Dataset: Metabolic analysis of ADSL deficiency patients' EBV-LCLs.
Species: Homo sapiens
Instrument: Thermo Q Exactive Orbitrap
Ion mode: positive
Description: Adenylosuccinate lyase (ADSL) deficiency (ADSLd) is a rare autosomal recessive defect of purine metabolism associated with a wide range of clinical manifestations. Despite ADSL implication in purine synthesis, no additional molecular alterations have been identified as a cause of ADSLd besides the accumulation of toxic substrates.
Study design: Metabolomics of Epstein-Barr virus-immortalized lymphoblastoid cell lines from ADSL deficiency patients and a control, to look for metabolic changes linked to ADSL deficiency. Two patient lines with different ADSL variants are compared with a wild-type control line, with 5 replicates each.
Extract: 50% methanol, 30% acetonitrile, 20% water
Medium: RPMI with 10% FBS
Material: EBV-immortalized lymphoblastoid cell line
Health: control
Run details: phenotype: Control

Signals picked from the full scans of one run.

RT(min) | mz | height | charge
0.13 | 101.071 | 8.8e6 | -
0.13 | 83.060 | 5.3e6 | -
0.34 | 146.980 | 1.3e6 | -
0.53 | 171.113 | 7.9e6 | -
0.53 | 83.060 | 5.3e6 | -
0.57 | 144.982 | 3.4e6 | -
0.57 | 146.980 | 1.5e6 | -
0.64 | 101.071 | 1.1e7 | -
0.76 | 83.060 | 5.3e6 | -
0.89 | 101.071 | 9.9e6 | -
0.93 | 171.113 | 8.0e6 | -
0.93 | 143.082 | 4.6e6 | -
0.93 | 125.071 | 2.9e6 | -
0.98 | 83.061 | 4.1e6 | -
1.02 | 146.980 | 1.7e6 | 1
1.12 | 125.071 | 2.7e6 | -
1.14 | 171.113 | 7.8e6 | -
1.14 | 143.082 | 4.7e6 | -
1.14 | 104.071 | 4.1e6 | -
1.23 | 790.561 | 3.9e6 | 1
1.23 | 838.559 | 2.6e6 | 1
1.23 | 766.568 | 1.3e6 | 1
1.25 | 836.544 | 1.7e6 | 1
1.25 | 84.507 | 1.2e6 | -
1.29 | 814.630 | 5.9e6 | 1
1.29 | 674.462 | 4.2e6 | 1
1.29 | 768.552 | 3.8e6 | 1
1.29 | 792.553 | 3.4e6 | 1
1.29 | 838.630 | 3.1e6 | 1
1.29 | 748.527 | 3.0e6 | 1
1.29 | 750.541 | 2.7e6 | 1
1.29 | 794.567 | 2.4e6 | 1
1.29 | 776.556 | 2.0e6 | 1
1.29 | 680.480 | 2.0e6 | 1
1.29 | 752.558 | 1.8e6 | 1
1.29 | 770.567 | 1.7e6 | 1
1.29 | 796.583 | 1.6e6 | -
1.29 | 610.184 | 1.5e6 | 1
1.29 | 774.544 | 1.3e6 | 1
1.31 | 760.584 | 1.3e8 | 1
1.31 | 786.600 | 5.5e7 | 1
1.31 | 788.615 | 3.5e7 | 1
1.31 | 758.569 | 2.3e7 | 1
1.31 | 810.600 | 1.2e7 | 1
1.31 | 784.584 | 1.1e7 | 1
1.31 | 812.615 | 1.1e7 | 1
1.31 | 808.584 | 1.1e7 | 1
1.31 | 834.600 | 7.1e6 | 1
1.31 | 836.615 | 6.9e6 | 1
1.31 | 806.569 | 6.2e6 | 1
1.31 | 832.585 | 4.7e6 | 1
1.31 | 772.584 | 4.7e6 | -
1.31 | 84.509 | 3.8e6 | -
1.31 | 783.572 | 3.7e6 | -
1.31 | 744.553 | 3.2e6 | 1
1.31 | 746.605 | 3.2e6 | 1
1.31 | 756.554 | 3.0e6 | 1
1.31 | 800.616 | 2.5e6 | 1
1.31 | 794.604 | 2.3e6 | 1
1.31 | 724.527 | 2.0e6 | 1
1.31 | 792.589 | 1.5e6 | 1
1.31 | 798.599 | 1.5e6 | 1
1.31 | 766.535 | 1.5e6 | 1
1.31 | 768.589 | 1.3e6 | 1
1.31 | 609.401 | 1.3e6 | 2
1.31 | 675.439 | 1.3e6 | 2
1.31 | 820.620 | 1.3e6 | 1
1.31 | 653.427 | 1.2e6 | 2
1.33 | 734.568 | 1.6e7 | 1
1.33 | 391.284 | 1.5e7 | 1
1.33 | 746.569 | 8.7e6 | 1
1.33 | 774.600 | 6.4e6 | 1
1.33 | 149.023 | 1.8e6 | -
1.33 | 744.590 | 1.6e6 | 1
1.33 | 84.620 | 1.3e6 | -
1.33 | 796.619 | 1.2e6 | 1
1.35 | 587.388 | 1.6e6 | 2
1.35 | 422.348 | 1.6e6 | 1
1.35 | 631.413 | 1.6e6 | 2
1.35 | 466.374 | 1.3e6 | 1
1.38 | 732.554 | 3.9e7 | 1
1.38 | 361.222 | 1.8e7 | 1
1.38 | 378.249 | 1.8e7 | 1
1.38 | 706.538 | 1.6e7 | 1
1.38 | 782.569 | 7.7e6 | -
1.38 | 730.538 | 6.0e6 | 1
1.38 | 394.316 | 4.5e6 | 1
1.38 | 790.622 | 4.3e6 | 1
1.38 | 704.524 | 3.4e6 | 1
1.38 | 84.508 | 2.8e6 | -
1.38 | 718.574 | 2.7e6 | 1
1.38 | 718.537 | 2.6e6 | 1
1.38 | 383.204 | 2.5e6 | 1
1.38 | 773.588 | 2.4e6 | -
1.38 | 482.369 | 2.3e6 | 1
1.38 | 720.552 | 2.2e6 | 1
1.38 | 813.681 | 1.6e6 | -
1.38 | 678.506 | 1.5e6 | 1
1.38 | 780.552 | 1.3e6 | -
1.40 | 393.286 | 4.5e7 | 1
1.40 | 703.575 | 1.6e7 | 1
1.40 | 350.290 | 4.1e6 | 1
1.40 | 438.343 | 3.9e6 | 1
1.40 | 526.395 | 1.6e6 | 1
1.40 | 227.200 | 1.4e6 | -
1.40 | 675.543 | 1.3e6 | 1
1.40 | 701.558 | 1.2e6 | 1
1.42 | 376.259 | 7.7e6 | 1
1.42 | 606.371 | 2.9e6 | 2
1.42 | 672.409 | 1.4e6 | 2
1.44 | 414.285 | 1.2e7 | 1
1.44 | 397.259 | 2.9e6 | 1
1.44 | 341.196 | 2.5e6 | 1
1.44 | 540.832 | 1.8e6 | 2
1.44 | 279.159 | 1.2e6 | -
1.44 | 419.240 | 1.2e6 | -
1.46 | 518.318 | 3.4e6 | 2
1.46 | 628.383 | 2.4e6 | 2
1.46 | 650.397 | 1.7e6 | 2
1.48 | 584.356 | 2.9e6 | 2
1.48 | 696.437 | 1.5e6 | -
1.50 | 335.106 | 7.6e6 | 1
1.50 | 608.385 | 4.5e6 | 1
1.50 | 562.344 | 3.9e6 | 2
1.50 | 540.330 | 3.8e6 | 1
1.50 | 496.304 | 3.5e6 | 2
1.50 | 474.291 | 3.1e6 | 2
1.50 | 160.043 | 2.9e6 | -
1.50 | 652.411 | 2.8e6 | 1
1.50 | 452.278 | 2.3e6 | 2
1.50 | 692.406 | 1.7e6 | 1
1.50 | 352.133 | 1.3e6 | -
1.50 | 176.071 | 1.2e6 | -
1.52 | 520.333 | 9.1e6 | 1
1.52 | 564.359 | 6.7e6 | 1
1.52 | 560.328 | 5.0e6 | 1
1.52 | 604.354 | 3.9e6 | 1
1.52 | 648.380 | 2.6e6 | 1
1.52 | 524.371 | 2.2e6 | 1
1.52 | 522.356 | 1.8e6 | 1
1.52 | 244.191 | 1.2e6 | -
1.54 | 476.307 | 1.2e7 | 1
1.54 | 516.302 | 5.9e6 | 1
1.54 | 496.340 | 2.7e6 | 1
1.54 | 430.265 | 1.6e6 | 2
1.57 | 432.280 | 1.6e7 | 1
1.57 | 472.275 | 6.1e6 | 1
1.59 | 388.254 | 2.4e7 | 1
1.59 | 428.249 | 6.9e6 | 1
1.59 | 226.144 | 2.2e6 | -
1.59 | 622.364 | 1.3e6 | -
1.61 | 344.228 | 3.2e7 | 1
1.61 | 384.223 | 7.1e6 | 1
1.61 | 327.201 | 3.3e6 | -
1.61 | 343.296 | 2.0e6 | -
1.61 | 367.196 | 1.3e6 | -
1.61 | 578.338 | 1.2e6 | -
1.63 | 300.202 | 4.4e7 | 1
1.63 | 283.175 | 1.2e7 | 1
1.63 | 402.233 | 4.9e6 | 1
1.63 | 340.197 | 4.6e6 | -
1.63 | 166.098 | 4.1e6 | 1
1.63 | 323.170 | 3.1e6 | -
1.63 | 446.260 | 2.9e6 | 1
1.63 | 490.286 | 2.2e6 | 1
1.63 | 534.312 | 1.8e6 | -
1.63 | 305.157 | 1.4e6 | -
1.65 | 239.149 | 3.2e7 | 1
1.65 | 256.175 | 2.0e7 | 1
1.65 | 195.123 | 1.0e7 | 1
1.65 | 189.114 | 8.2e6 | 1
1.65 | 314.181 | 7.3e6 | -
1.65 | 358.207 | 5.7e6 | -
1.65 | 270.155 | 5.7e6 | -
1.65 | 247.167 | 5.2e6 | -
1.65 | 209.102 | 4.6e6 | -
1.65 | 253.128 | 4.1e6 | -
1.65 | 146.118 | 3.5e6 | -
1.65 | 143.082 | 3.5e6 | -
1.65 | 279.144 | 3.0e6 | -
1.65 | 296.170 | 2.6e6 | -
1.65 | 261.131 | 2.4e6 | -
1.65 | 170.118 | 1.8e6 | -
1.65 | 297.154 | 1.6e6 | -
1.65 | 298.186 | 1.4e6 | -
1.65 | 212.149 | 1.4e6 | -
1.65 | 155.082 | 1.4e6 | -
1.65 | 226.129 | 1.4e6 | -
1.65 | 316.197 | 1.2e6 | -
1.67 | 124.087 | 9.2e6 | -
1.71 | 172.097 | 7.3e6 | -
1.73 | 190.107 | 6.6e6 | -
1.76 | 220.118 | 1.4e7 | 1
1.76 | 125.071 | 3.1e6 | -
1.76 | 242.100 | 1.5e6 | -
1.80 | 212.095 | 5.6e7 | 1
1.80 | 171.113 | 1.7e7 | 1
1.80 | 104.071 | 8.0e6 | 1
1.80 | 194.085 | 5.5e6 | 1
1.80 | 144.982 | 5.0e6 | -
1.80 | 141.114 | 1.3e6 | -
1.82 | 234.077 | 5.6e6 | 1
1.82 | 232.154 | 1.9e6 | 1
1.88 | 369.352 | 3.0e6 | 1
2.05 | 146.980 | 4.8e6 | -
2.09 | 213.102 | 8.0e6 | 1
2.11 | 172.097 | 8.5e6 | -
2.19 | 185.129 | 2.2e6 | 1
2.22 | 324.846 | 1.7e7 | 1
2.22 | 322.848 | 1.2e7 | 1
2.22 | 413.778 | 5.7e6 | 1
2.22 | 195.123 | 3.7e6 | 1
2.22 | 411.780 | 3.4e6 | 1
2.22 | 502.711 | 1.7e6 | -
2.22 | 504.709 | 1.5e6 | -
2.22 | 417.775 | 1.2e6 | -
2.24 | 144.982 | 4.2e7 | 1
2.24 | 233.915 | 3.2e7 | 1
2.24 | 237.911 | 6.5e6 | 1
2.24 | 328.842 | 1.3e6 | -
2.24 | 192.888 | 1.3e6 | -
2.28 | 155.082 | 1.3e6 | -
2.30 | 172.097 | 1.6e7 | 1
2.30 | 171.113 | 7.1e6 | -
2.30 | 114.091 | 3.6e6 | 1
2.30 | 151.097 | 2.5e6 | 1
2.30 | 160.076 | 2.1e6 | 1
2.30 | 270.155 | 1.2e6 | -
2.32 | 220.118 | 4.4e6 | 1
2.32 | 128.954 | 1.9e6 | -
2.40 | 166.098 | 5.5e6 | -
2.45 | 143.082 | 4.9e6 | -
2.51 | 207.124 | 2.2e6 | 1
2.53 | 189.114 | 1.4e7 | 1
2.53 | 166.098 | 1.0e7 | 1
2.53 | 143.082 | 6.9e6 | 1
2.53 | 88.076 | 1.9e6 | 1
2.55 | 86.096 | 3.2e6 | -
2.55 | 104.107 | 2.9e6 | 1
2.55 | 302.196 | 1.3e6 | -
2.57 | 124.087 | 6.5e7 | 1
2.57 | 202.180 | 3.4e7 | 1
2.57 | 247.167 | 1.3e7 | 1
2.57 | 239.139 | 6.8e6 | 1
2.57 | 358.207 | 4.2e6 | 1
2.57 | 402.233 | 2.1e6 | -
2.57 | 229.155 | 2.1e6 | -
2.57 | 231.124 | 2.0e6 | 1
2.57 | 225.135 | 1.5e6 | -
2.57 | 496.340 | 1.4e6 | -
2.57 | 261.121 | 1.3e6 | -
2.59 | 123.055 | 7.6e7 | 1
2.59 | 101.071 | 3.7e7 | 1
2.59 | 118.086 | 2.6e7 | 1
2.59 | 209.102 | 1.3e7 | 1
2.59 | 125.071 | 1.2e7 | 1
2.59 | 188.092 | 9.9e6 | 1
2.59 | 165.114 | 9.3e6 | 1
2.59 | 83.060 | 8.7e6 | -
2.59 | 270.155 | 8.4e6 | -
2.59 | 139.050 | 7.2e6 | 1
2.59 | 314.181 | 7.0e6 | -
2.59 | 167.093 | 6.6e6 | -
2.59 | 253.128 | 5.9e6 | -
2.59 | 121.040 | 4.8e6 | 1
2.59 | 226.129 | 3.7e6 | -
2.59 | 170.118 | 2.9e6 | 1
2.59 | 204.123 | 2.7e6 | -
2.59 | 231.084 | 2.1e6 | -
2.59 | 188.128 | 2.1e6 | -
2.59 | 152.071 | 2.1e6 | 1
2.59 | 213.113 | 2.0e6 | 1
2.59 | 161.071 | 2.0e6 | -
2.59 | 279.155 | 1.9e6 | 1
2.59 | 122.097 | 1.7e6 | -
2.59 | 298.097 | 1.6e6 | -
2.59 | 297.154 | 1.6e6 | -
2.59 | 161.092 | 1.5e6 | -
2.59 | 383.214 | 1.4e6 | -
2.59 | 170.092 | 1.2e6 | -
2.61 | 171.113 | 5.9e6 | -
2.61 | 271.075 | 4.9e6 | 1
2.61 | 168.066 | 4.2e6 | -
2.61 | 150.055 | 1.8e6 | -
2.63 | 361.169 | 3.9e6 | 1
2.63 | 339.187 | 1.8e6 | -
2.65 | 246.170 | 5.3e6 | 1
2.70 | 170.081 | 2.6e7 | 1
2.70 | 104.071 | 5.2e6 | -
2.72 | 143.082 | 5.5e6 | -
2.84 | 220.118 | 3.2e7 | 1
2.84 | 83.060 | 7.2e6 | -
2.84 | 242.100 | 4.5e6 | 1
2.84 | 125.071 | 2.7e6 | -
2.93 | 232.154 | 1.3e7 | 1
2.93 | 317.143 | 4.2e6 | 1
3.08 | 150.113 | 9.0e6 | 1
3.12 | 180.102 | 2.4e6 | 1
3.16 | 268.104 | 1.3e7 | 1
3.20 | 125.071 | 2.7e6 | -
3.20 | 128.954 | 1.9e6 | -
3.20 | 198.087 | 1.2e6 | -
3.24 | 187.058 | 1.4e6 | 1
3.27 | 101.071 | 1.1e7 | -
3.31 | 114.066 | 5.3e6 | -
3.31 | 104.071 | 4.4e6 | -
3.33 | 136.062 | 1.2e6 | 1
3.41 | 83.060 | 5.2e6 | -
3.49 | 114.066 | 5.9e7 | 1
3.49 | 218.139 | 1.9e7 | 1
3.49 | 227.125 | 2.9e6 | 1
3.49 | 228.269 | 1.9e6 | -
3.52 | 136.048 | 3.1e6 | 1
3.54 | 104.107 | 1.5e6 | -
3.60 | 148.097 | 1.4e6 | -
3.62 | 273.117 | 3.1e6 | 1
3.71 | 166.086 | 2.7e7 | 1
3.71 | 101.071 | 1.2e7 | -
3.71 | 171.113 | 9.4e6 | -
3.71 | 120.081 | 7.9e6 | 1
3.71 | 143.082 | 4.7e6 | -
3.71 | 125.071 | 2.8e6 | -
3.71 | 130.050 | 2.3e6 | -
3.71 | 88.076 | 1.2e6 | -
3.77 | 239.106 | 3.1e7 | 1
3.77 | 104.071 | 7.1e6 | -
3.77 | 83.060 | 6.8e6 | -
3.77 | 261.088 | 6.0e6 | 1
3.77 | 265.139 | 2.8e6 | 1
3.77 | 88.076 | 1.2e6 | 1
3.92 | 130.050 | 8.7e6 | 1
3.92 | 219.098 | 3.9e6 | 1
3.92 | 171.076 | 1.4e6 | 1
3.92 | 241.079 | 1.3e6 | 1
3.94 | 137.046 | 8.1e6 | 1
3.94 | 234.077 | 5.5e6 | 1
3.94 | 159.028 | 4.1e6 | 1
3.96 | 83.060 | 6.1e6 | -
4.02 | 293.134 | 1.3e6 | 1
4.04 | 101.071 | 1.1e7 | -
4.04 | 125.071 | 2.6e6 | -
4.04 | 276.101 | 1.3e6 | -
4.11 | 86.096 | 1.7e6 | -
4.13 | 112.051 | 3.0e6 | 1
4.19 | 104.071 | 5.6e6 | -
4.19 | 86.096 | 4.1e6 | -
4.21 | 83.060 | 6.2e6 | -
4.21 | 173.129 | 1.6e6 | -
4.21 | 88.076 | 1.2e6 | 1
4.27 | 132.102 | 7.2e7 | 1
4.27 | 86.096 | 4.9e6 | 1
4.32 | 143.082 | 4.4e6 | -
4.34 | 101.071 | 1.1e7 | -
4.34 | 165.087 | 2.8e6 | 1
4.36 | 162.076 | 8.2e6 | 1
4.36 | 189.087 | 1.4e6 | -
4.46 | 204.123 | 8.1e7 | 1
4.46 | 143.082 | 5.1e6 | -
4.46 | 146.980 | 3.8e6 | -
4.46 | 125.071 | 3.0e6 | -
4.53 | 101.071 | 1.2e7 | -
4.53 | 124.087 | 9.6e6 | -
4.53 | 127.073 | 4.4e6 | 1
4.59 | 83.060 | 6.4e6 | -
4.61 | 118.086 | 1.8e8 | 1
4.61 | 119.090 | 9.9e6 | 1
4.63 | 127.073 | 3.2e6 | -
4.70 | 83.060 | 6.5e6 | -
4.70 | 86.096 | 5.9e6 | 1
4.70 | 133.105 | 4.3e6 | 1
4.72 | 137.046 | 2.3e6 | 1
4.72 | 291.070 | 2.1e6 | 1
4.86 | 155.054 | 1.8e6 | -
4.91 | 150.058 | 1.5e7 | 1
4.91 | 133.032 | 3.2e6 | 1
4.91 | 139.050 | 1.8e6 | -
4.91 | 123.055 | 1.2e6 | -
4.95 | 125.071 | 2.8e6 | -
4.97 | 101.071 | 1.1e7 | -
4.99 | 155.054 | 3.4e6 | 1
5.01 | 139.050 | 2.0e6 | 1
5.01 | 117.139 | 1.2e6 | 1
5.03 | 101.071 | 1.1e7 | -
5.12 | 245.111 | 1.9e6 | 1
5.14 | 223.129 | 2.7e7 | 1
5.14 | 171.113 | 1.0e7 | -
5.14 | 144.982 | 8.0e6 | -
5.14 | 166.098 | 6.8e6 | -
5.14 | 143.082 | 5.2e6 | -
5.14 | 165.114 | 3.9e6 | -
5.14 | 125.071 | 3.0e6 | -
5.27 | 125.071 | 2.9e6 | -
5.27 | 205.097 | 1.9e6 | -
5.35 | 171.113 | 9.0e6 | -
5.41 | 83.060 | 5.6e6 | -
5.41 | 236.149 | 1.2e6 | 1
5.50 | 166.098 | 6.1e6 | -
5.50 | 128.954 | 1.8e6 | -
5.54 | 83.060 | 5.6e6 | -
5.54 | 125.071 | 3.1e6 | -
